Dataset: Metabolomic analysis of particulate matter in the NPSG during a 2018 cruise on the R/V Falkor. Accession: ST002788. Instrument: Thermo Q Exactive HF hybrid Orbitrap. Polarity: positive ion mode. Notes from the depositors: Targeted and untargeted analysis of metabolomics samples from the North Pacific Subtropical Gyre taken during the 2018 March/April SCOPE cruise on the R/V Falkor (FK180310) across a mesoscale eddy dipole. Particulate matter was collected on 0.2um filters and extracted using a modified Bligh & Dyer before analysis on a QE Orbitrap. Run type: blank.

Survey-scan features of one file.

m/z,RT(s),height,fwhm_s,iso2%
465.886,1243,7.2e5,64,-
873.804,1243,5.7e5,37,-
655.331,1243,5.3e5,50,-
528.887,1243,5.1e5,56,-
866.759,1243,4.8e5,40,-
591.358,1243,4.7e5,15,-
634.851,1243,4.2e5,48,-
317.916,1243,3.8e5,33,-
298.922,1243,3.8e5,61,-
711.756,1243,3.6e5,26,-
94.546,1243,3.5e5,11,-
837.728,1243,3.3e5,34,-
621.856,1244,1.4e6,61,-
833.785,1244,1.3e6,41,-
675.340,1244,8.1e5,36,-
751.775,1244,6.6e5,28,-
236.071,1244,6.3e5,48,-
855.765,1244,4.8e5,44,-
781.303,1244,4.7e5,18,-
593.329,1244,3.2e5,30,-
381.878,1245,1.3e6,74,-
571.850,1245,7.7e5,64,-
740.783,1245,6.3e5,40,-
413.874,1245,3.7e5,11,-
78.956,1246,1.7e6,33,-
466.887,1246,3.8e5,71,-
610.865,1248,4.6e6,74,-
527.887,1248,9.2e5,73,-
442.901,1248,1.6e6,85,-
129.332,1248,4.7e5,15,-
872.771,1248,3.4e5,29,-
82.538,1250,1.1e6,105,-
578.833,1251,4.7e5,9,-
777.799,1252,8.8e5,36,-
757.789,1252,4.0e5,39,-
684.797,1252,3.6e5,38,-
527.824,1252,3.5e5,10,-
505.841,1252,3.2e5,32,-
94.046,1254,2.4e6,28,-
819.790,1255,6.9e5,38,-
830.780,1255,4.7e5,35,-
600.815,1255,4.5e5,12,-
841.770,1255,4.1e5,7,-
746.798,1256,6.2e5,40,-
671.835,1256,5.1e5,26,-
682.825,1257,9.5e5,30,-
609.834,1257,7.7e5,32,-
808.799,1257,7.4e5,31,-
662.816,1257,6.3e5,26,-
673.807,1257,5.8e5,16,-
589.825,1257,4.9e5,30,-
713.825,1257,4.4e5,28,-
611.805,1257,3.8e5,12,-
640.834,1258,1.0e6,26,-
724.817,1258,8.8e5,34,-
704.807,1258,6.9e5,38,-
620.825,1258,5.9e5,41,-
631.815,1258,5.0e5,21,-
799.780,1258,4.4e5,6,-
536.842,1258,3.8e5,33,-
556.851,1258,3.2e5,29,-
693.816,1259,8.9e5,33,-
651.825,1259,7.9e5,36,-
850.790,1259,5.6e5,46,-
715.798,1259,4.2e5,36,-
547.833,1259,3.6e5,19,-
810.771,1259,3.4e5,19,-
735.808,1260,8.5e5,39,-
633.785,1260,3.7e5,13,-
780.713,1260,3.1e5,35,-
861.781,1261,4.9e5,29,-
726.790,1263,3.8e5,44,-
608.777,1266,9.7e5,25,-
674.749,1266,8.7e5,29,-
714.770,1266,7.0e5,32,-
788.790,1266,6.3e5,26,-
598.843,1266,5.0e5,27,-
701.803,1266,4.7e5,18,-
629.843,1266,4.3e5,23,-
549.804,1266,3.9e5,29,-
798.749,1266,3.7e5,26,-
827.777,1266,3.4e5,10,-
418.856,1267,2.4e6,30,-
692.784,1267,9.0e5,34,-
766.808,1267,8.3e5,40,-
754.785,1267,7.9e5,23,-
546.802,1267,7.2e5,30,-
838.767,1267,5.7e5,23,-
567.843,1267,4.9e5,24,-
794.804,1267,4.6e5,27,-
776.766,1267,4.1e5,20,-
785.785,1267,3.5e5,22,-
755.817,1267,3.3e5,30,-
758.726,1267,3.2e5,27,-
440.840,1268,1.9e6,29,-
732.804,1268,1.5e6,29,-
630.786,1268,1.0e6,24,-
652.764,1268,8.1e5,33,-
436.841,1268,7.9e5,30,-
642.808,1268,4.0e5,29,-
